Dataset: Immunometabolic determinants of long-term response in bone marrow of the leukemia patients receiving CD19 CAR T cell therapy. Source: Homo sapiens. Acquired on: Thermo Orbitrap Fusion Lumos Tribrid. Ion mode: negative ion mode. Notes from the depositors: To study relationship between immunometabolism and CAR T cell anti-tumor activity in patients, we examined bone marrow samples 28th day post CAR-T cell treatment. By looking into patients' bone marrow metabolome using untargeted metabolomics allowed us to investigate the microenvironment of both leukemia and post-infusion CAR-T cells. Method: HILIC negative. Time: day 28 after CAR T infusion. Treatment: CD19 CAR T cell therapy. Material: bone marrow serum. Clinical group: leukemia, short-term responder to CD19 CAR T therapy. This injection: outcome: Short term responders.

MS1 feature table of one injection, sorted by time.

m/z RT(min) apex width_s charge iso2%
192.0666 1.63 1.3e5 6 - -
582.3783 1.64 8.6e5 27 1 -
173.0204 1.64 3.1e5 3 - -
239.9973 1.64 1.6e5 7 - -
507.3296 1.64 9.9e4 18 - -
432.9539 1.64 8.3e4 9 - -
568.3627 1.64 8.1e4 14 - -
215.1289 1.64 7.9e4 10 - -
154.0371 1.64 7.4e4 11 - -
273.0439 1.65 7.2e5 9 1 -
297.1245 1.65 2.2e5 27 - -
221.0819 1.65 1.6e5 8 - -
271.9630 1.65 1.1e5 38 - -
191.0560 1.65 9.2e4 4 - -
172.0880 1.66 6.0e5 10 - -
143.0713 1.66 3.5e5 28 - -
209.0666 1.66 9.5e4 4 - -
580.3624 1.67 8.5e5 27 - -
216.0778 1.67 4.8e5 12 - -
145.0142 1.67 3.4e5 8 - -
652.4205 1.67 2.6e5 35 - -
501.3220 1.67 8.0e4 6 - -
326.1010 1.67 8.0e4 3 - -
256.0592 1.68 1.3e5 7 - -
591.3915 1.68 1.1e5 17 - -
277.0387 1.69 1.9e5 14 - -
255.1028 1.69 8.8e4 5 - -
263.0231 1.70 8.0e5 13 1 -
233.0667 1.70 1.7e5 8 - -
269.1296 1.70 8.4e4 7 - -
253.1347 1.71 7.9e5 35 1 -
506.3253 1.71 2.6e5 24 - -
221.0667 1.71 1.4e5 10 - -
653.4240 1.71 1.0e5 32 - -
208.0615 1.71 8.6e4 12 - -
122.0248 1.71 7.6e4 37 - -
112.0153 1.71 2.8e5 24 - -
202.9838 1.71 1.1e5 11 - -
100.9336 1.71 8.1e4 15 - -
650.4043 1.72 2.6e5 35 - -
509.2299 1.72 2.0e5 13 - -
173.0453 1.72 1.4e5 8 - -
530.3024 1.72 1.3e5 41 - -
181.0870 1.72 1.1e5 38 - -
672.3899 1.72 1.0e5 19 - -
332.1949 1.72 1.0e5 15 - -
287.2017 1.73 1.5e5 17 - -
242.0130 1.73 1.4e5 9 - -
214.1448 1.74 1.3e5 10 - -
331.2645 1.74 7.8e4 9 - -
508.2274 1.75 8.9e5 15 - -
166.0509 1.75 1.5e5 20 - -
343.2127 1.75 1.4e5 20 - -
529.2060 1.75 1.1e5 13 - -
610.3736 1.75 7.6e4 11 - -
281.1758 1.76 2.4e5 23 - -
271.0937 1.76 1.6e5 7 - -
91.0553 1.76 1.5e5 10 - -
160.9373 1.77 2.3e5 7 - -
169.0407 1.77 1.3e5 37 - -
155.0615 1.78 6.4e5 23 - -
115.9207 1.78 9.8e4 44 - -
167.1077 1.78 7.9e4 10 - -
258.1791 1.79 2.5e5 11 - -
161.0244 1.79 1.3e5 17 - -
285.8879 1.79 1.2e5 22 - -
351.2542 1.79 1.2e5 14 - -
144.0505 1.79 1.1e5 8 - -
125.0357 1.80 6.0e5 7 - -
305.1759 1.80 1.8e5 9 - -
112.9992 1.80 1.0e5 15 - -
345.1709 1.80 7.8e4 7 - -
87.0451 1.80 7.7e4 10 - -
269.1758 1.81 3.0e5 31 - -
279.1599 1.81 8.7e4 43 - -
319.1915 1.82 4.0e5 8 1 -
83.0251 1.82 1.9e5 18 - -
183.0523 1.82 1.6e5 4 - -
461.1240 1.82 1.4e5 7 - -
132.0454 1.82 1.0e5 36 - -
331.0607 1.82 8.2e5 7 1 -
114.9492 1.82 2.5e5 74 - -
93.0094 1.82 1.1e5 40 - -
554.3026 1.82 1.1e5 38 - -
612.2621 1.82 8.2e4 27 - -
209.1547 1.82 7.8e4 14 - -
394.0562 1.83 1.2e5 7 - -
249.1861 1.83 9.0e4 7 - -
217.1445 1.83 7.9e4 12 - -
227.1653 1.83 7.3e4 18 - -
163.0401 1.84 2.4e5 25 - -
178.0510 1.84 1.5e5 21 - -
181.0507 1.84 1.2e5 9 - -
292.1919 1.84 8.5e4 44 - -
367.0373 1.84 8.1e4 9 - -
268.9973 1.85 3.9e5 12 - -
194.9059 1.85 3.8e5 2 - -
160.9432 1.85 2.0e5 65 - -
216.8537 1.85 1.6e5 18 - -
172.9580 1.85 1.0e5 16 - -
